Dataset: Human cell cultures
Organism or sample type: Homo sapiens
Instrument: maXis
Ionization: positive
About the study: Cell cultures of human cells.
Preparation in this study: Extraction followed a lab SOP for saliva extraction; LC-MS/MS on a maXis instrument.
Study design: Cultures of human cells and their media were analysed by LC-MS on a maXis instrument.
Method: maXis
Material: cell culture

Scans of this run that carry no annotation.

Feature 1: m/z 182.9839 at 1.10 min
159.9716 100
141.9611 49
137.9565 5
131.9888 20
123.1288 30

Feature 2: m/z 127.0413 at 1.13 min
127.0405 100

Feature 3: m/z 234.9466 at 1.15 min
229.9503 79
215.0398 8
213.9634 18
211.9308 40
208.9620 19
195.9372 18
194.9246 20
193.9053 16
193.0669 18
190.9522 12
189.0576 13
188.0643 16
154.9830 16
141.8140 5
138.1326 19
132.9686 25
131.9770 35
113.9646 100

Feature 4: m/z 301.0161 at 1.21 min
255.1295 13
239.1265 10
239.0426 9
223.0522 30
222.0501 3
221.0569 100
217.0993 13
202.9487 15
187.0873 14
186.1003 16
185.0849 14
170.0679 15
157.1059 13

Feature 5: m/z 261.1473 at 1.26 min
261.1500 100
242.9648 25
187.1207 16
164.9073 15
143.0069 3
142.9458 18
132.1069 52
132.0871 19

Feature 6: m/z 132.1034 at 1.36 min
132.1041 100
113.9637 9
106.0638 5
100.0758 20
86.0987 33

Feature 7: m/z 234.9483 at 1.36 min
231.9836 13
229.9436 100
217.0606 23
211.9338 55
195.9686 31
189.0743 16
188.0831 21
157.1080 23
154.9955 15
113.9679 63
100.1109 7
99.0445 5

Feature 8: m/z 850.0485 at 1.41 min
850.0588 35
809.9972 23
809.0727 6
808.9919 13
808.0010 100
807.8681 9
695.9908 6
694.0070 6
675.9845 16
661.7119 8
655.9804 7
634.0078 8
619.8302 6
617.8289 8
616.9696 10
601.7540 8
563.9622 7
544.9948 7
543.9714 6
520.8358 6
518.7385 9
494.7816 6
481.2853 6
453.9442 8
452.9792 9
406.8465 7
404.8169 7
391.9401 6
387.8401 7
355.9536 9
339.9435 7
309.9611 7
248.9203 9
236.9658 6
222.9891 6
219.0311 7

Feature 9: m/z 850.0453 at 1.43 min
850.0425 59
809.9822 7
809.0141 33
808.8486 3
807.9962 100
807.0515 3
755.8486 4
675.9789 13
655.9853 3
635.8000 4
616.7707 5
563.9787 3
563.9387 5
557.0488 4
543.9686 8
528.9460 3
523.9478 3
518.7509 5
453.9499 9
452.9294 4
431.9489 3
420.7866 5
420.0075 6
399.9929 6
391.6879 7
388.9770 5
373.0108 4
359.9288 6
357.9510 5
348.9777 5
337.9343 7
319.9333 5
273.9030 5
250.9078 5
212.9174 6
175.9897 5

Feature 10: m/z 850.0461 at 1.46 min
850.0439 41
810.0132 4
809.0035 26
808.2994 5
807.9975 100
695.0366 3
693.9905 3
678.0014 3
675.9968 3
675.9518 7
671.2822 5
640.9241 4
622.7729 4
616.9706 4
583.9640 3
563.9601 5
543.9553 5
526.7945 3
522.8821 3
502.8557 3
460.9828 4
421.8740 5
412.9392 4
406.8661 7
388.9971 3
339.9353 9
317.9340 5
299.9210 5
252.9725 5
247.9355 3
243.9389 3

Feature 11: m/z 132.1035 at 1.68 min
132.1024 100
86.0966 85

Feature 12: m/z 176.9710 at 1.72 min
158.9632 100
155.0877 6
154.1720 6
135.9435 34
128.9519 36
117.9407 36

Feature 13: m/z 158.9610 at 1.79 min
146.9691 44
142.9673 50
142.1208 86
141.0876 49
126.9686 64
118.0663 78
114.0953 54
105.0375 100
97.0835 30
96.9683 26
89.9378 73

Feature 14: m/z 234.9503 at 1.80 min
229.9381 47
211.9326 61
195.9513 29
194.0183 4
193.9917 25
157.0390 28
149.9863 17
144.0637 24
143.0909 26
131.9763 100
113.9694 39

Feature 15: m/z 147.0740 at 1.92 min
130.0493 2
128.9498 19
124.0285 21
115.0408 100

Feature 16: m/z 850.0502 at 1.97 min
850.0499 55
846.9724 3
809.1954 3
809.0027 15
807.9951 100
792.5758 3
758.7029 5
719.9845 3
696.0543 6
686.2645 5
678.9547 4
676.0034 7
662.6876 4
654.7004 7
636.9614 5
631.0374 4
617.7864 5
569.4190 2
563.9684 12
551.9834 10
543.9716 3
543.9410 6
520.7560 6
504.8315 5
500.7359 3
451.9499 12
431.9303 5
409.8125 9
379.0242 7
371.8551 7
359.9489 7
299.9261 13
267.1248 6
262.8816 5
248.7897 4
220.9608 5

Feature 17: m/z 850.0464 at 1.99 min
850.0435 50
843.5797 3
813.6742 3
809.9811 4
808.9988 21
808.0015 100
786.4935 5
750.6820 4
749.9987 3
735.0250 3
675.9881 17
655.9753 5
622.8992 4
622.0076 3
618.9449 3
583.9741 5
523.9489 3
505.1101 5
501.0034 5
494.1329 3
472.9449 5
471.9585 4
465.8445 5
451.9709 8
403.9532 4
403.8657 3
387.0246 4
370.9730 4
324.9227 4
307.1265 5
293.8210 4
258.9584 4
248.9273 5
237.9383 3
225.9349 5
133.0325 4

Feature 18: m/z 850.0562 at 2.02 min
850.0611 41
809.9758 4
809.0157 21
808.0039 100
788.9788 4
677.9818 4
675.9683 16
655.9678 6
637.7431 4
618.5236 6
616.3170 6
543.9956 5
543.9543 10
507.7613 4
471.9428 6
470.8362 4
463.1638 4
462.0035 4
460.9849 4
439.9936 5
437.8628 5
431.9588 7
372.8683 4
371.9944 4
363.0184 4
360.9614 5
360.9321 4
359.9457 5
309.9710 5
262.8873 5
248.9061 4
245.9384 8
234.9663 6
228.9099 7
227.9314 5
175.9918 4

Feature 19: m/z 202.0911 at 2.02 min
185.0665 71
159.9610 51
156.1706 100
128.0752 62
113.0440 78

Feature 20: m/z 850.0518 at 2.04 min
850.0405 26
811.0255 7
810.0281 6
809.0271 6
808.9940 7
808.0037 100
700.1589 8
696.0015 6
656.0143 5
655.9590 8
620.7127 4
620.5160 5
614.8074 4
563.9557 5
543.9666 7
508.5721 6
506.8329 5
503.8335 6
443.0272 6
429.9541 9
411.8186 6
392.9495 5
391.8815 8
386.8246 5
384.1360 6
339.0662 5
319.9391 7
310.9708 4
308.8907 5
299.9272 7
246.9238 6
241.9331 7
238.9550 5
215.0567 5
210.9138 5
132.1012 8

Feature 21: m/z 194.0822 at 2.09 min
191.9574 57
177.1655 75
156.9745 46
150.1401 100
135.0878 11
76.0392 84

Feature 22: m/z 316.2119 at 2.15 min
316.2151 100
294.9258 11
292.9059 10
210.1130 10
102.0932 13
102.0813 10
84.0853 13

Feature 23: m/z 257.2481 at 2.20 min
202.1092 70
199.0935 55
179.1039 56
142.9416 54
136.1153 76
122.9526 88
84.0903 100

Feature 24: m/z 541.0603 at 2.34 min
517.9697 5
498.7927 6
498.4882 11
458.8043 8
443.9469 11
273.0247 6
272.0355 12
271.0320 100
262.8848 9
158.0073 12
156.1130 3
156.0091 32
111.0837 11

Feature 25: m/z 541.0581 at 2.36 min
531.2173 13
413.9233 11
410.2206 6
304.0784 7
283.8485 7
278.0410 8
272.0359 14
272.0065 12
271.0301 100
242.1469 7
156.0137 32

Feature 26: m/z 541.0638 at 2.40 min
273.0311 5
272.0312 17
271.0317 100
158.0064 2
157.0134 5
156.0093 16

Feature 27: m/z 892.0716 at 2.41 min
889.8930 13
828.7224 10
742.1032 8
693.2686 10
660.7543 8
623.0359 16
622.9802 13
622.7898 3
622.6281 7
622.0658 51
622.0227 100
621.9509 23
604.1566 7
574.2388 5
558.0406 8
549.8901 10
516.8297 9
479.0362 11
477.9717 8
422.0874 7
420.9507 5
393.9546 5
392.7204 9
371.9816 10
353.9728 8
351.9685 5
350.9549 6
335.1638 8
294.0143 14
290.9315 10
274.0564 3
272.0354 9
272.0077 7
271.0368 84
228.9729 16
156.0078 10

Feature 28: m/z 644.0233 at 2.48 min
598.6576 20
564.6097 11
546.7864 58
544.9016 64
484.9519 35
410.8033 36
400.2109 58
314.8807 100
299.1841 73
243.2697 18
207.1128 58

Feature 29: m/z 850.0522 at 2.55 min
850.0630 46
824.9214 10
810.0277 15
809.0506 6
808.9824 6
808.0064 100
807.9303 11
715.7397 9
695.0024 9
676.0122 9
655.9771 14
639.8027 6
616.8164 5
583.9885 12
542.9081 8
519.9787 6
504.7930 11
488.9566 6
471.9501 5
470.7779 7
451.9620 7
441.9972 7
429.7473 9
404.8310 8
361.9349 7
327.9822 8
319.9301 6
299.9400 16
297.9307 5
236.9701 6
235.9724 8
228.9176 10
185.9482 9
171.0997 6
120.0835 8
104.0600 8

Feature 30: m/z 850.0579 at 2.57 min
850.0516 41
838.8002 8
832.9290 7
809.0651 5
809.0073 35
808.9042 6
808.0745 10
808.0000 100
807.8943 8
757.9326 5
675.9745 14
655.9464 6
636.9732 6
634.8009 5
622.7213 5
591.3314 8
583.9544 5
564.3090 5
563.9495 5
543.8655 7
508.7896 8
483.7543 6
462.9990 7
461.0147 5
452.9305 8
451.9632 6
428.7682 6
409.9144 5
404.7771 6
359.9395 5
300.8450 9
289.8668 6
271.0326 7
266.9251 7
193.9994 8
186.0237 5

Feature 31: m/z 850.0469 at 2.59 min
850.0389 28
846.3188 6
819.7761 3
810.0390 6
809.0028 15
808.0048 100
694.0014 3
675.9752 14
657.9766 4
657.3594 4
655.9775 7
609.0245 3
607.9720 4
564.9521 5
543.9697 11
523.9334 5
520.8465 4
493.5491 6
483.2461 5
482.9968 4
482.8241 6
471.9455 4
461.0002 7
457.9559 4
454.9319 5
451.9431 5
442.0032 4
427.2544 5
368.9742 3
359.9384 4
324.8900 5
317.9341 7
248.9352 6
243.9420 4
168.1235 7
157.0606 4

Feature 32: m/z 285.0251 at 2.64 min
261.0204 2
219.0325 2
202.1046 2
184.0755 2
158.0025 3
157.0072 4
156.0092 100
130.0189 5
109.0480 3
108.0446 22
92.0552 3
83.0333 4

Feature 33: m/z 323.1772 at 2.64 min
297.9755 3
261.1220 5
239.0872 4
219.1085 3
218.1105 15
217.1072 100
199.0956 8
199.0569 2
174.1219 4
174.0840 9
174.0580 4
173.1606 2
173.0790 38
163.1031 3
156.0734 3
155.0649 9
129.0561 3
111.0441 5
101.0562 2

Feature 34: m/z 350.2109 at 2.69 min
346.1107 35
324.2141 62
276.8327 50
250.1423 42
249.8962 51
244.1698 10
243.1537 44
218.1261 51
217.0637 20
216.1260 32
214.8995 34
202.1071 100
150.0712 46
123.1137 10
112.0779 40
99.0472 53

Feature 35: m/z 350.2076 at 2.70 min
350.2033 100
302.2151 31
272.1826 22
250.1638 56
216.1213 23
202.1102 100
197.0803 25
188.9194 29
184.0968 29
176.1021 27
134.1119 39
129.1016 31
123.1237 35
113.9589 27
101.0829 46

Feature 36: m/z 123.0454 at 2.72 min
123.0460 100
79.0554 30
77.0514 14

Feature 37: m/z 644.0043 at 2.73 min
644.0084 100
618.1114 16
539.0460 15
538.2444 20
533.7584 11
529.0270 17
507.8015 20
484.2372 16
477.1290 26
454.9271 14
439.2288 6
430.8712 12
384.2064 13
359.0889 24
333.9699 29
329.9153 9
314.7798 20
303.9497 3
292.1812 20
264.8937 18
165.0609 21

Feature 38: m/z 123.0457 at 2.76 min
123.0421 100
106.0334 5
79.0532 25

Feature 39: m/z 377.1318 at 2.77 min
359.1705 74
359.1148 94
331.1227 100
278.1210 79
169.0296 95
163.1071 63
123.0745 96
122.0670 94

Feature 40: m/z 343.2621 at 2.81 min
343.2577 100
287.1320 4
282.2377 2
281.2215 16
237.1891 8
224.1843 8
203.0509 5
202.1067 5
125.0966 7
95.0880 9
89.0603 9
